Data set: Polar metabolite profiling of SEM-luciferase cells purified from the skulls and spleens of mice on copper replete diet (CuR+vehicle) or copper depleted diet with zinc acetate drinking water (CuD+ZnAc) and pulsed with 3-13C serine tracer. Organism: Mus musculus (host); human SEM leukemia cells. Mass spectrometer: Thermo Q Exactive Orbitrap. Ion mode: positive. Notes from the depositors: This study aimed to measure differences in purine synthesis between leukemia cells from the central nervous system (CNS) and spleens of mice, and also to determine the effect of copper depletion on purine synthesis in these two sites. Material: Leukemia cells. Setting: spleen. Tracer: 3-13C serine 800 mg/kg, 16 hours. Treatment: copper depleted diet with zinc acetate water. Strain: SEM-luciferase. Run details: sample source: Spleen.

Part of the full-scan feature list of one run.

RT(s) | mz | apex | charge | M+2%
719 | 126.021 | 1.1e5 | - | -
719 | 295.143 | 1.0e5 | - | -
719 | 628.032 | 9.6e4 | - | -
719 | 192.049 | 8.9e4 | - | -
719 | 171.076 | 8.8e4 | - | -
719 | 154.044 | 8.5e4 | - | -
719 | 350.289 | 8.4e4 | - | -
719 | 283.181 | 8.4e4 | - | -
720 | 356.058 | 1.5e5 | - | -
720 | 288.939 | 1.5e5 | - | -
720 | 270.998 | 1.2e5 | - | -
720 | 259.931 | 1.0e5 | - | -
720 | 181.990 | 8.8e4 | - | -
720 | 185.183 | 8.5e4 | - | -
722 | 830.725 | 1.0e5 | - | -
722 | 204.121 | 8.3e4 | - | -
723 | 299.150 | 8.8e4 | - | -
724 | 828.560 | 4.7e5 | - | -
724 | 429.264 | 3.2e5 | - | -
724 | 298.176 | 2.0e5 | - | -
724 | 234.072 | 1.7e5 | - | -
724 | 198.036 | 1.5e5 | - | -
724 | 286.970 | 8.5e4 | - | -
724 | 240.191 | 8.1e4 | - | -
725 | 266.959 | 1.1e6 | - | -
725 | 266.043 | 1.8e5 | - | -
725 | 249.018 | 1.3e5 | - | -
725 | 156.174 | 8.2e4 | - | -
726 | 428.059 | 6.6e5 | 1 | -
726 | 706.336 | 1.5e5 | - | -
726 | 627.167 | 1.2e5 | - | -
726 | 830.893 | 1.1e5 | - | -
726 | 326.994 | 9.9e4 | - | -
726 | 463.046 | 9.0e4 | - | -
726 | 415.251 | 8.6e4 | - | -
727 | 522.954 | 4.8e5 | - | -
727 | 119.085 | 2.0e5 | - | -
727 | 433.014 | 1.0e5 | - | -
727 | 409.055 | 9.3e4 | - | -
727 | 170.080 | 9.0e4 | - | -
727 | 193.001 | 8.8e4 | - | -
729 | 118.090 | 9.7e4 | - | -
730 | 527.909 | 4.8e5 | 1 | 20
731 | 546.954 | 1.0e6 | 1 | 14
731 | 564.965 | 5.4e5 | 1 | 14
731 | 621.786 | 1.6e5 | - | -
731 | 432.255 | 9.0e4 | - | -
731 | 218.984 | 8.3e4 | - | -
732 | 404.003 | 4.6e5 | - | -
733 | 344.033 | 1.5e5 | - | -
733 | 712.472 | 1.1e5 | - | -
734 | 263.080 | 3.7e5 | - | -
734 | 486.034 | 1.7e5 | - | -
734 | 480.069 | 1.6e5 | - | -
734 | 118.090 | 1.1e5 | - | -
734 | 640.011 | 9.8e4 | - | -
736 | 328.061 | 6.6e5 | - | -
736 | 621.034 | 1.3e5 | - | -
737 | 402.066 | 1.0e6 | 1 | -
737 | 407.021 | 4.5e5 | 1 | -
737 | 324.045 | 1.7e5 | - | -
737 | 351.135 | 1.2e5 | - | -
737 | 397.376 | 9.2e4 | - | -
737 | 172.188 | 8.3e4 | - | -
738 | 386.143 | 9.3e4 | - | -
738 | 367.032 | 9.3e4 | - | -
738 | 192.137 | 8.6e4 | - | -
739 | 369.231 | 8.0e5 | 1 | -
739 | 214.645 | 4.1e5 | - | -
739 | 185.128 | 3.6e5 | - | -
739 | 150.127 | 9.3e4 | - | -
739 | 155.081 | 8.5e4 | - | -
740 | 535.973 | 9.5e4 | - | -
741 | 468.360 | 9.1e4 | - | -
743 | 118.090 | 9.4e4 | - | -
745 | 254.102 | 1.0e5 | - | -
746 | 424.079 | 4.2e5 | 1 | -
746 | 584.104 | 1.2e5 | - | -
747 | 112.086 | 1.6e5 | - | -
747 | 370.149 | 9.3e4 | - | -
752 | 118.081 | 9.7e4 | - | -
754 | 119.085 | 1.7e5 | - | -
755 | 357.233 | 6.5e5 | 1 | -
755 | 446.069 | 1.7e5 | - | -
755 | 708.452 | 1.2e5 | - | -
755 | 712.473 | 1.0e5 | - | -
757 | 191.138 | 7.6e5 | 1 | -
757 | 386.074 | 1.6e5 | - | -
758 | 70.065 | 1.0e5 | - | -
759 | 115.086 | 5.0e5 | - | -
759 | 706.337 | 1.1e5 | - | -
759 | 240.239 | 9.8e4 | - | -
759 | 380.318 | 9.3e4 | - | -
759 | 179.034 | 9.3e4 | - | -
760 | 256.999 | 9.5e4 | - | -
761 | 308.079 | 8.9e4 | - | -
764 | 988.682 | 2.2e5 | - | -
764 | 118.090 | 1.1e5 | - | -
764 | 363.039 | 1.0e5 | - | -
765 | 136.112 | 8.6e4 | - | -
765 | 358.351 | 8.2e4 | - | -
766 | 250.032 | 3.2e5 | - | -
766 | 422.013 | 1.2e5 | - | -
768 | 404.987 | 4.4e5 | - | -
769 | 598.034 | 4.0e5 | 1 | -
769 | 189.134 | 2.8e5 | - | -
769 | 988.742 | 2.0e5 | - | -
769 | 580.970 | 1.8e5 | - | -
769 | 602.989 | 1.2e5 | - | -
769 | 617.789 | 9.8e4 | - | -
769 | 665.885 | 8.5e4 | - | -
771 | 604.970 | 7.1e5 | 1 | 16
771 | 137.070 | 5.3e5 | - | -
771 | 585.926 | 2.2e5 | - | -
771 | 255.091 | 1.9e5 | - | -
771 | 449.312 | 1.7e5 | - | -
771 | 643.907 | 1.3e5 | - | -
771 | 382.111 | 1.3e5 | - | -
771 | 621.660 | 1.3e5 | - | -
771 | 988.861 | 1.0e5 | - | -
772 | 562.960 | 5.8e5 | - | -
772 | 567.914 | 3.1e5 | 1 | 19
772 | 152.056 | 2.3e5 | - | -
772 | 347.056 | 1.5e5 | - | -
772 | 506.224 | 8.7e4 | - | -
773 | 371.003 | 3.5e5 | - | -
773 | 367.051 | 1.6e5 | - | -
775 | 307.065 | 1.6e5 | - | -
775 | 392.985 | 9.9e4 | - | -
777 | 366.048 | 1.1e6 | - | -
777 | 444.006 | 3.9e5 | - | -
777 | 331.016 | 2.1e5 | - | -
777 | 988.625 | 1.9e5 | - | -
777 | 429.363 | 9.5e4 | - | -
778 | 119.085 | 1.7e5 | - | -
779 | 367.075 | 9.8e5 | 1 | -
779 | 364.049 | 2.7e5 | - | -
779 | 988.389 | 1.7e5 | - | -
779 | 988.976 | 9.7e4 | - | -
784 | 144.101 | 1.0e5 | - | -
785 | 161.128 | 7.7e5 | - | -
785 | 988.565 | 1.4e5 | - | -
785 | 988.860 | 1.3e5 | - | -
785 | 118.081 | 1.0e5 | - | -
785 | 512.382 | 8.8e4 | - | -
786 | 988.685 | 1.6e5 | - | -
787 | 988.504 | 1.5e5 | - | -
787 | 119.085 | 1.5e5 | - | -
788 | 988.446 | 9.1e4 | - | -
794 | 119.085 | 1.6e5 | - | -
796 | 234.978 | 1.2e5 | - | -
800 | 162.008 | 1.2e5 | - | -
801 | 164.920 | 1.8e5 | - | -
801 | 142.947 | 1.1e5 | - | -
801 | 618.040 | 8.8e4 | - | -
802 | 119.085 | 1.7e5 | - | -
804 | 144.927 | 9.3e4 | - | -
805 | 988.682 | 1.2e5 | - | -
805 | 250.172 | 8.5e4 | - | -
806 | 621.661 | 1.1e5 | - | -
809 | 419.059 | 2.0e5 | - | -
812 | 734.949 | 1.3e5 | - | -
812 | 710.475 | 1.1e5 | - | -
813 | 463.978 | 1.7e5 | - | -
813 | 407.032 | 1.4e5 | - | -
814 | 322.079 | 1.3e5 | - | -
814 | 348.055 | 8.9e4 | - | -
814 | 312.264 | 8.8e4 | - | -
815 | 286.046 | 7.1e5 | - | -
815 | 380.111 | 5.4e5 | 1 | -
815 | 176.033 | 1.1e5 | - | -
815 | 660.138 | 8.7e4 | - | -
816 | 498.142 | 2.1e5 | - | -
816 | 687.078 | 1.8e5 | - | -
816 | 828.394 | 1.4e5 | - | -
816 | 152.034 | 1.2e5 | - | -
816 | 88.021 | 8.2e4 | - | -
818 | 276.062 | 1.0e6 | 1 | -
818 | 194.044 | 7.9e5 | 1 | -
818 | 212.053 | 6.0e5 | - | -
818 | 258.053 | 5.8e5 | 1 | -
818 | 177.101 | 3.5e5 | - | -
818 | 385.053 | 2.8e5 | - | -
818 | 240.046 | 2.0e5 | - | -
818 | 857.742 | 1.3e5 | - | -
818 | 156.028 | 1.1e5 | - | -
818 | 555.113 | 1.0e5 | - | -
818 | 339.087 | 9.1e4 | - | -
819 | 366.022 | 6.9e5 | - | -
819 | 468.153 | 3.5e5 | - | -
819 | 119.085 | 2.4e5 | - | -
819 | 457.295 | 2.0e5 | - | -
819 | 388.003 | 2.0e5 | - | -
819 | 381.996 | 1.2e5 | - | -
819 | 325.147 | 1.1e5 | - | -
819 | 166.049 | 1.1e5 | - | -
819 | 430.267 | 1.0e5 | - | -
819 | 222.036 | 9.9e4 | - | -
819 | 709.615 | 9.3e4 | - | -
819 | 481.053 | 9.1e4 | - | -
